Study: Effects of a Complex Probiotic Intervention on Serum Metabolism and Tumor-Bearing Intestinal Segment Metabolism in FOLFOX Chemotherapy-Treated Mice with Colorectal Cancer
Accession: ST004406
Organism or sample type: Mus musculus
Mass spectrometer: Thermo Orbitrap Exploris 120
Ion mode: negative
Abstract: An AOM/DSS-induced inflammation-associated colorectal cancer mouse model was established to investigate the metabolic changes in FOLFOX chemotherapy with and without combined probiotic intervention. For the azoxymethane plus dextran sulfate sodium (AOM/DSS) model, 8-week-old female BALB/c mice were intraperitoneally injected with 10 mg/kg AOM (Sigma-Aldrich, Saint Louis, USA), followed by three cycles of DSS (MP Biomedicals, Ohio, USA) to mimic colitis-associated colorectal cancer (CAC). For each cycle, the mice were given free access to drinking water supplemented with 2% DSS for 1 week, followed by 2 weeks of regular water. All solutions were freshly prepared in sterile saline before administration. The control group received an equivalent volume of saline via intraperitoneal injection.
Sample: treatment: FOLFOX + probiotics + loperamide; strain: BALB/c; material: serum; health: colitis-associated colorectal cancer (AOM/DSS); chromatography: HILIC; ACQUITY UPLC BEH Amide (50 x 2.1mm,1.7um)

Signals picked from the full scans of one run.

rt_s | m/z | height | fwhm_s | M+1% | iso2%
168 | 129.019 | 2.3e5 | 12 | - | -
168 | 383.145 | 2.2e5 | 3 | - | -
168 | 179.064 | 2.1e5 | 3 | - | -
168 | 285.100 | 2.1e5 | 5 | - | -
168 | 115.003 | 1.9e5 | 9 | - | -
168 | 225.061 | 1.9e5 | 7 | - | -
168 | 196.061 | 1.9e5 | 3 | - | -
168 | 156.052 | 1.7e5 | 4 | - | -
168 | 89.020 | 1.7e5 | 7 | - | -
168 | 195.050 | 1.4e5 | 10 | - | -
168 | 86.024 | 1.4e5 | 6 | - | -
168 | 102.019 | 1.4e5 | 3 | - | -
168 | 130.998 | 1.3e5 | 5 | - | -
168 | 349.124 | 1.3e5 | 5 | - | -
168 | 313.169 | 1.2e5 | 5 | - | -
168 | 265.068 | 1.2e5 | 5 | - | -
168 | 352.124 | 1.1e5 | 5 | - | -
168 | 385.115 | 1.1e5 | 3 | - | -
168 | 234.975 | 1.1e5 | 46 | - | -
168 | 282.082 | 1.1e5 | 3 | - | -
168 | 222.061 | 9.7e4 | 5 | - | -
168 | 163.006 | 9.7e4 | 5 | - | -
168 | 223.019 | 9.6e4 | 4 | - | -
168 | 208.028 | 9.3e4 | 7 | - | -
168 | 335.108 | 9.3e4 | 10 | - | -
168 | 461.310 | 9.2e4 | 10 | - | -
168 | 449.107 | 9.1e4 | 3 | - | -
168 | 362.094 | 8.6e4 | 4 | - | -
168 | 321.079 | 8.4e4 | 5 | - | -
168 | 261.046 | 7.7e4 | 10 | - | -
168 | 192.029 | 7.1e4 | 5 | - | -
168 | 314.979 | 7.1e4 | 4 | - | -
168 | 89.019 | 6.7e4 | 5 | - | -
168 | 285.572 | 6.4e4 | 3 | - | -
168 | 161.008 | 6.3e4 | 10 | - | -
168 | 86.032 | 6.3e4 | 5 | - | -
168 | 81.034 | 6.0e4 | 5 | - | -
168 | 111.031 | 5.5e4 | 5 | - | -
168 | 260.979 | 5.2e4 | 6 | - | -
168 | 239.060 | 4.9e4 | 4 | - | -
168 | 175.024 | 4.8e4 | 3 | - | -
169 | 267.082 | 7.1e5 | 4 | - | -
169 | 181.059 | 5.5e5 | 10 | - | -
169 | 309.093 | 4.9e5 | 5 | - | -
169 | 99.008 | 3.2e5 | 7 | - | -
169 | 179.066 | 3.1e5 | 5 | - | -
169 | 299.005 | 2.8e5 | 5 | - | -
169 | 325.160 | 2.8e5 | 3 | - | -
169 | 155.046 | 2.7e5 | 11 | - | -
169 | 179.047 | 2.5e5 | 4 | - | -
169 | 292.085 | 2.2e5 | 3 | - | -
169 | 253.055 | 2.2e5 | 3 | - | -
169 | 255.071 | 2.1e5 | 6 | - | -
169 | 283.067 | 1.9e5 | 11 | - | -
169 | 314.064 | 1.7e5 | 6 | - | -
169 | 72.993 | 1.7e5 | 3 | - | -
169 | 321.066 | 1.4e5 | 5 | - | -
169 | 381.007 | 1.3e5 | 5 | - | -
169 | 311.060 | 1.2e5 | 5 | - | -
169 | 401.074 | 1.2e5 | 3 | - | -
169 | 297.082 | 1.1e5 | 5 | - | -
169 | 163.061 | 1.1e5 | 14 | - | -
169 | 174.992 | 1.1e5 | 14 | - | -
169 | 299.097 | 1.0e5 | 3 | - | -
169 | 267.072 | 1.0e5 | 9 | - | -
169 | 114.019 | 9.3e4 | 7 | - | -
169 | 103.028 | 9.3e4 | 10 | - | -
169 | 294.178 | 8.9e4 | 11 | - | -
169 | 435.295 | 7.2e4 | 10 | - | -
169 | 282.032 | 6.7e4 | 6 | - | -
169 | 186.076 | 6.0e4 | 3 | - | -
169 | 264.071 | 5.9e4 | 3 | - | -
169 | 495.033 | 5.6e4 | 3 | - | -
169 | 258.981 | 5.4e4 | 3 | - | -
169 | 305.009 | 4.6e4 | 3 | - | -
169 | 316.060 | 4.5e4 | 7 | - | -
170 | 546.171 | 1.1e6 | 5 | - | -
170 | 82.029 | 5.9e5 | 5 | - | -
170 | 230.046 | 5.4e5 | 3 | - | -
170 | 191.019 | 3.7e5 | 11 | - | -
170 | 254.015 | 3.6e5 | 3 | - | -
170 | 333.006 | 3.2e5 | 3 | - | -
170 | 105.037 | 3.1e5 | 20 | - | -
170 | 283.028 | 2.7e5 | 6 | - | -
170 | 173.056 | 2.5e5 | 11 | - | -
170 | 268.066 | 2.4e5 | 4 | - | -
170 | 307.083 | 2.1e5 | 5 | - | -
170 | 147.066 | 1.9e5 | 3 | - | -
170 | 357.108 | 1.9e5 | 4 | - | -
170 | 160.061 | 1.8e5 | 3 | - | -
170 | 243.134 | 1.4e5 | 3 | - | -
170 | 220.995 | 1.0e5 | 16 | - | -
170 | 112.040 | 9.7e4 | 29 | - | -
170 | 452.081 | 9.4e4 | 5 | - | -
170 | 219.077 | 8.9e4 | 3 | - | -
170 | 396.982 | 8.4e4 | 5 | - | -
170 | 293.048 | 7.3e4 | 7 | - | -
170 | 422.114 | 6.9e4 | 4 | - | -
170 | 91.777 | 6.3e4 | 5 | - | -
170 | 153.016 | 6.2e4 | 4 | - | -
170 | 84.951 | 5.8e4 | 5 | - | -
170 | 177.990 | 5.6e4 | 5 | - | -
170 | 277.032 | 5.2e4 | 3 | - | -
170 | 211.000 | 1.9e6 | 3 | - | -
170 | 341.083 | 6.7e5 | 12 | - | -
170 | 306.032 | 5.3e5 | 3 | - | -
170 | 150.039 | 3.2e5 | 4 | - | -
170 | 271.129 | 2.3e5 | 3 | - | -
170 | 162.022 | 2.0e5 | 3 | - | -
170 | 235.118 | 1.8e5 | 3 | - | -
170 | 290.054 | 1.8e5 | 3 | - | -
170 | 203.022 | 1.5e5 | 35 | - | -
170 | 253.092 | 1.4e5 | 3 | - | -
170 | 100.040 | 1.4e5 | 8 | - | -
170 | 313.113 | 1.3e5 | 3 | - | -
170 | 134.865 | 1.2e5 | 7 | - | -
170 | 463.327 | 6.8e4 | 9 | - | -
170 | 251.095 | 6.7e4 | 11 | - | -
170 | 509.038 | 6.4e4 | 4 | - | -
170 | 275.053 | 5.8e4 | 5 | - | -
170 | 413.289 | 5.7e4 | 50 | - | -
171 | 201.025 | 9.7e5 | 35 | - | -
171 | 98.024 | 8.4e5 | 7 | - | -
171 | 79.957 | 7.4e5 | 3 | - | -
171 | 179.107 | 6.1e5 | 3 | - | -
171 | 223.097 | 3.5e5 | 3 | - | -
171 | 199.072 | 2.9e5 | 11 | - | -
171 | 218.006 | 2.9e5 | 25 | 23 | -
171 | 132.867 | 2.0e5 | 7 | - | -
171 | 157.025 | 1.9e5 | 3 | - | -
172 | 225.087 | 3.3e5 | 3 | - | -
172 | 403.196 | 2.1e5 | 3 | - | -
172 | 248.059 | 1.6e5 | 3 | - | -
172 | 417.321 | 1.1e5 | 61 | - | -
172 | 278.980 | 4.5e5 | 5 | - | -
172 | 137.035 | 2.0e5 | 3 | - | -
172 | 1146.101 | 1.9e5 | 3 | - | -
172 | 387.106 | 1.8e5 | 6 | - | -
172 | 389.290 | 1.2e5 | 66 | - | -
172 | 379.067 | 1.1e5 | 7 | - | -
172 | 328.235 | 8.4e4 | 40 | - | -
172 | 307.045 | 8.1e4 | 5 | - | -
172 | 329.247 | 8.0e4 | 16 | - | -
172 | 395.098 | 5.6e4 | 7 | - | -
172 | 299.258 | 4.7e4 | 5 | - | -
173 | 1124.119 | 1.9e6 | 3 | 63 | 58
173 | 936.599 | 1.1e6 | 3 | 70 | -
173 | 1062.612 | 9.6e5 | 3 | - | -
173 | 1061.613 | 8.6e5 | 3 | - | -
173 | 1187.626 | 7.0e5 | 2 | - | -
173 | 811.585 | 6.8e5 | 3 | 72 | -
173 | 874.592 | 6.0e5 | 3 | 75 | -
173 | 374.035 | 4.6e5 | 3 | - | -
173 | 241.216 | 2.1e5 | 58 | - | -
173 | 235.081 | 2.0e5 | 3 | - | -
173 | 1011.095 | 1.9e5 | 3 | - | -
173 | 753.072 | 1.9e5 | 2 | - | -
173 | 1144.096 | 1.9e5 | 3 | - | -
173 | 1073.603 | 1.8e5 | 3 | - | -
173 | 1198.618 | 1.7e5 | 3 | - | -
173 | 1135.112 | 1.6e5 | 3 | - | -
173 | 955.577 | 1.2e5 | 3 | - | -
173 | 1019.083 | 1.0e5 | 3 | - | -
173 | 885.587 | 6.3e4 | 3 | - | -
173 | 1164.070 | 6.1e4 | 3 | - | -
174 | 125.004 | 6.9e5 | 5 | - | -
174 | 665.163 | 4.0e5 | 2 | - | -
174 | 307.138 | 2.0e5 | 3 | - | -
174 | 1010.097 | 1.9e5 | 3 | - | -
174 | 242.077 | 1.9e5 | 3 | - | -
174 | 474.108 | 1.8e5 | 3 | - | -
174 | 331.011 | 1.4e5 | 5 | - | -
174 | 948.091 | 1.3e5 | 3 | - | -
174 | 1143.099 | 1.3e5 | 3 | - | -
174 | 267.232 | 1.2e5 | 51 | - | -
174 | 893.069 | 1.1e5 | 3 | - | -
174 | 166.017 | 9.7e4 | 4 | - | -
174 | 1081.092 | 9.0e4 | 3 | - | -
174 | 128.007 | 7.7e4 | 5 | - | -
174 | 233.056 | 6.8e4 | 4 | - | -
174 | 188.056 | 6.5e4 | 9 | - | -
174 | 279.222 | 6.0e4 | 7 | - | -
174 | 332.078 | 1.6e6 | 3 | 21 | -
174 | 125.006 | 1.5e6 | 5 | - | -
174 | 87.008 | 1.5e6 | 9 | - | -
174 | 286.059 | 7.6e5 | 5 | - | -
174 | 521.033 | 5.3e5 | 5 | - | -
174 | 338.011 | 4.5e5 | 6 | - | -
174 | 537.004 | 3.4e5 | 5 | - | -
174 | 1021.086 | 3.2e5 | 3 | - | -
174 | 327.232 | 2.7e5 | 67 | - | -
174 | 1037.057 | 2.3e5 | 3 | - | -
174 | 205.052 | 2.3e5 | 12 | - | -
174 | 305.247 | 1.8e5 | 36 | - | -
174 | 227.128 | 1.7e5 | 3 | - | -
174 | 181.000 | 1.6e5 | 7 | - | -
174 | 773.054 | 1.6e5 | 3 | - | -
174 | 166.028 | 1.5e5 | 3 | - | -
174 | 99.045 | 1.4e5 | 10 | - | -
174 | 245.059 | 1.3e5 | 4 | - | -
174 | 886.083 | 1.3e5 | 3 | - | -
174 | 430.952 | 1.3e5 | 4 | - | -
174 | 280.989 | 1.2e5 | 5 | - | -
174 | 325.097 | 1.0e5 | 5 | - | -
174 | 897.073 | 9.1e4 | 3 | - | -
174 | 165.022 | 8.4e4 | 5 | - | -
174 | 269.096 | 8.1e4 | 3 | - | -
174 | 243.047 | 7.9e4 | 5 | - | -
174 | 269.077 | 7.3e4 | 4 | - | -
174 | 664.013 | 5.7e4 | 4 | - | -
174 | 110.024 | 5.5e4 | 6 | - | -
175 | 85.029 | 1.6e6 | 10 | - | -
175 | 181.028 | 1.3e6 | 3 | - | -
175 | 124.012 | 1.2e6 | 5 | 16 | 6
175 | 95.013 | 1.0e6 | 4 | - | -
175 | 492.118 | 9.5e5 | 5 | 17 | -
175 | 403.101 | 7.9e5 | 7 | - | -
175 | 211.038 | 7.9e5 | 3 | - | -
175 | 125.024 | 7.4e5 | 4 | - | -
175 | 124.015 | 6.7e5 | 7 | - | -
175 | 281.995 | 6.5e5 | 6 | - | -
175 | 83.013 | 5.5e5 | 5 | - | -
175 | 274.140 | 5.3e5 | 2 | - | -
175 | 411.982 | 5.2e5 | 5 | - | -
175 | 555.153 | 4.7e5 | 6 | 16 | -
175 | 73.029 | 4.3e5 | 12 | - | -
175 | 558.985 | 2.8e5 | 2 | - | -
175 | 491.122 | 2.7e5 | 5 | - | -
175 | 396.004 | 2.6e5 | 5 | - | -
175 | 364.090 | 2.4e5 | 4 | - | -
175 | 147.029 | 2.3e5 | 11 | - | -
175 | 87.045 | 2.2e5 | 3 | - | -
175 | 210.016 | 2.2e5 | 11 | - | -
175 | 124.018 | 2.0e5 | 5 | - | -
175 | 554.156 | 1.9e5 | 7 | - | -
175 | 124.024 | 1.9e5 | 4 | - | -
175 | 81.953 | 1.8e5 | 5 | - | -
175 | 116.928 | 1.6e5 | 12 | - | -
175 | 543.013 | 1.4e5 | 3 | - | -
175 | 115.028 | 1.3e5 | 3 | - | -
175 | 257.238 | 1.3e5 | 58 | - | -
175 | 266.018 | 1.3e5 | 6 | - | -
175 | 173.081 | 1.1e5 | 3 | - | -
175 | 425.109 | 1.1e5 | 5 | - | -
175 | 422.113 | 8.8e4 | 3 | - | -
175 | 464.107 | 7.8e4 | 6 | - | -
175 | 163.024 | 6.1e4 | 14 | - | -
175 | 242.175 | 4.9e4 | 7 | - | -
176 | 369.108 | 1.4e6 | 5 | 11 | -
176 | 286.977 | 1.0e6 | 3 | - | -
176 | 546.170 | 1.0e6 | 3 | - | -
176 | 359.118 | 9.8e5 | 3 | 12 | -
176 | 326.108 | 8.4e5 | 3 | - | -
176 | 221.066 | 7.2e5 | 11 | 9 | -
176 | 206.010 | 6.4e5 | 4 | - | -
176 | 139.026 | 6.3e5 | 4 | - | -
176 | 105.019 | 3.8e5 | 3 | - | -
176 | 217.036 | 3.7e5 | 4 | - | -
176 | 103.003 | 3.5e5 | 5 | - | -
176 | 226.082 | 3.1e5 | 5 | - | -
176 | 433.973 | 3.0e5 | 3 | - | -
176 | 97.029 | 2.6e5 | 10 | - | -
176 | 116.035 | 2.5e5 | 3 | - | -
176 | 417.999 | 2.5e5 | 3 | - | -
176 | 185.056 | 2.5e5 | 5 | - | -
176 | 268.066 | 2.3e5 | 3 | - | -
176 | 115.040 | 2.1e5 | 11 | - | -
176 | 75.008 | 2.1e5 | 12 | - | -
176 | 363.998 | 2.1e5 | 3 | - | -
176 | 150.048 | 2.1e5 | 3 | - | -
176 | 88.004 | 2.0e5 | 3 | - | -
176 | 221.983 | 1.9e5 | 4 | - | -
176 | 309.064 | 1.8e5 | 9 | - | -
176 | 215.045 | 1.6e5 | 3 | - | -
176 | 215.018 | 1.6e5 | 3 | - | -
176 | 288.973 | 1.6e5 | 3 | - | -
176 | 387.165 | 1.6e5 | 6 | - | -
176 | 74.024 | 1.5e5 | 2 | - | -
176 | 190.071 | 1.4e5 | 3 | - | -
176 | 309.279 | 1.2e5 | 13 | - | -
176 | 158.045 | 1.2e5 | 9 | - | -
176 | 459.295 | 1.1e5 | 11 | - | -
176 | 133.014 | 1.0e5 | 11 | - | -
176 | 267.082 | 9.5e4 | 3 | - | -
176 | 333.057 | 8.9e4 | 4 | - | -
176 | 183.028 | 8.4e4 | 3 | - | -
176 | 285.082 | 8.2e4 | 5 | - | -
176 | 142.014 | 7.1e4 | 11 | - | -
176 | 91.777 | 4.9e4 | 3 | - | -
176 | 103.040 | 4.3e5 | 12 | - | -
176 | 326.144 | 2.4e5 | 3 | - | -
176 | 155.001 | 2.0e5 | 44 | - | -
176 | 202.071 | 2.0e5 | 12 | - | -
176 | 171.040 | 8.2e4 | 4 | - | -
176 | 134.046 | 7.5e4 | 3 | - | -
176 | 199.010 | 7.2e4 | 4 | - | -
177 | 208.984 | 7.7e5 | 3 | - | -
177 | 119.976 | 2.8e5 | 6 | - | -
177 | 102.056 | 2.2e5 | 4 | - | -
177 | 427.125 | 1.6e5 | 7 | - | -
177 | 301.201 | 1.3e5 | 3 | - | -
177 | 314.064 | 1.1e5 | 5 | - | -
177 | 329.027 | 1.1e5 | 3 | - | -
177 | 202.026 | 1.0e5 | 35 | - | -
177 | 331.082 | 9.4e4 | 8 | - | -
177 | 457.136 | 5.2e4 | 3 | - | -
177 | 239.059 | 4.6e4 | 4 | - | -
177 | 373.042 | 4.0e4 | 3 | - | -
177 | 331.263 | 3.3e4 | 4 | - | -
178 | 213.012 | 1.0e6 | 3 | - | -
178 | 303.232 | 8.1e5 | 68 | - | -
178 | 275.031 | 8.1e5 | 3 | - | -
178 | 245.113 | 5.6e5 | 3 | - | -
178 | 323.134 | 4.5e5 | 3 | - | -
178 | 210.038 | 2.7e5 | 3 | - | -
178 | 261.027 | 2.6e5 | 3 | - | -
178 | 286.024 | 2.2e5 | 3 | - | -
178 | 302.072 | 2.0e5 | 5 | - | -
178 | 452.081 | 1.7e5 | 2 | - | -
178 | 407.130 | 1.7e5 | 3 | - | -
178 | 157.025 | 1.6e5 | 3 | - | -
178 | 426.128 | 6.7e4 | 5 | - | -
178 | 136.862 | 6.2e4 | 3 | - | -
178 | 402.088 | 5.3e4 | 3 | - | -
178 | 113.035 | 5.2e4 | 6 | - | -
178 | 341.083 | 1.2e6 | 4 | 11 | -
178 | 274.060 | 4.2e5 | 3 | - | -
178 | 217.082 | 3.1e5 | 3 | - | -
178 | 254.014 | 1.6e5 | 4 | - | -
178 | 258.082 | 1.5e5 | 3 | - | -
178 | 365.088 | 1.2e5 | 6 | - | -
178 | 224.958 | 1.0e5 | 4 | - | -
178 | 398.122 | 8.8e4 | 4 | - | -
178 | 293.068 | 8.0e4 | 5 | - | -
178 | 117.068 | 6.9e4 | 3 | - | -
178 | 142.051 | 6.8e4 | 13 | - | -
178 | 425.124 | 5.6e4 | 3 | - | -
178 | 236.970 | 4.4e4 | 3 | - | -
178 | 316.060 | 3.2e4 | 3 | - | -
179 | 260.023 | 2.5e5 | 3 | - | -
179 | 335.078 | 7.1e4 | 5 | - | -
179 | 162.982 | 5.7e4 | 3 | - | -
180 | 766.925 | 6.5e5 | 3 | 58 | -
180 | 736.915 | 4.9e5 | 3 | - | -
180 | 765.918 | 3.9e5 | 3 | - | -
180 | 735.907 | 3.2e5 | 3 | - | -
180 | 307.083 | 2.1e5 | 3 | - | -
181 | 180.066 | 1.8e6 | 3 | 14 | -
181 | 277.073 | 8.1e5 | 2 | - | -
181 | 328.106 | 7.6e5 | 3 | 18 | -
181 | 255.071 | 7.0e5 | 2 | - | -
181 | 769.949 | 3.6e5 | 3 | 73 | -
181 | 739.938 | 3.2e5 | 3 | 85 | -
181 | 87.020 | 2.6e5 | 3 | - | -
181 | 135.029 | 2.1e5 | 9 | - | -
181 | 768.940 | 1.7e5 | 3 | - | -
181 | 106.041 | 4.5e4 | 3 | - | -
181 | 271.106 | 1.9e6 | 3 | - | -
181 | 113.024 | 1.6e6 | 5 | - | -
181 | 278.087 | 9.9e5 | 5 | 9 | -
181 | 370.171 | 9.2e5 | 2 | - | -
181 | 278.043 | 5.8e5 | 3 | - | -
181 | 218.021 | 4.4e5 | 4 | - | -
181 | 217.022 | 4.1e5 | 5 | - | -
181 | 528.277 | 3.5e5 | 3 | - | -
181 | 260.077 | 3.2e5 | 5 | - | -
181 | 223.081 | 3.1e5 | 3 | - | -
181 | 177.040 | 3.1e5 | 5 | - | -
181 | 188.082 | 2.8e5 | 5 | - | -
181 | 189.066 | 2.5e5 | 7 | - | -
181 | 179.038 | 1.9e5 | 5 | - | -
181 | 725.923 | 1.6e5 | 3 | - | -
181 | 200.032 | 1.5e5 | 3 | - | -
181 | 124.040 | 1.2e5 | 52 | - | -
181 | 235.120 | 1.2e5 | 5 | - | -
181 | 140.035 | 9.3e4 | 5 | - | -
181 | 137.024 | 8.5e4 | 8 | - | -
181 | 248.995 | 6.3e4 | 9 | - | -
181 | 367.991 | 6.1e4 | 4 | - | -
181 | 449.936 | 5.3e4 | 5 | - | -
181 | 122.024 | 4.1e4 | 10 | - | -
182 | 244.058 | 1.2e6 | 4 | - | -
182 | 410.001 | 1.1e6 | 3 | 12 | 20
182 | 246.020 | 1.1e6 | 3 | 8 | 10
182 | 313.113 | 1.1e6 | 3 | 12 | -
182 | 411.090 | 4.8e5 | 3 | - | -
182 | 312.024 | 4.2e5 | 3 | - | -
182 | 303.077 | 3.8e5 | 4 | - | -
182 | 605.956 | 3.8e5 | 3 | - | -
182 | 119.016 | 3.5e5 | 5 | - | -
182 | 337.053 | 3.0e5 | 3 | - | -
182 | 648.849 | 2.9e5 | 4 | 20 | 55
182 | 217.011 | 2.9e5 | 5 | - | -
182 | 198.074 | 2.8e5 | 4 | - | -
182 | 314.979 | 2.5e5 | 5 | - | -
182 | 228.063 | 2.3e5 | 3 | - | -
182 | 238.993 | 2.3e5 | 4 | - | -
182 | 204.087 | 2.1e5 | 4 | - | -
182 | 249.025 | 1.9e5 | 4 | - | -
182 | 550.876 | 1.6e5 | 4 | 57 | 60
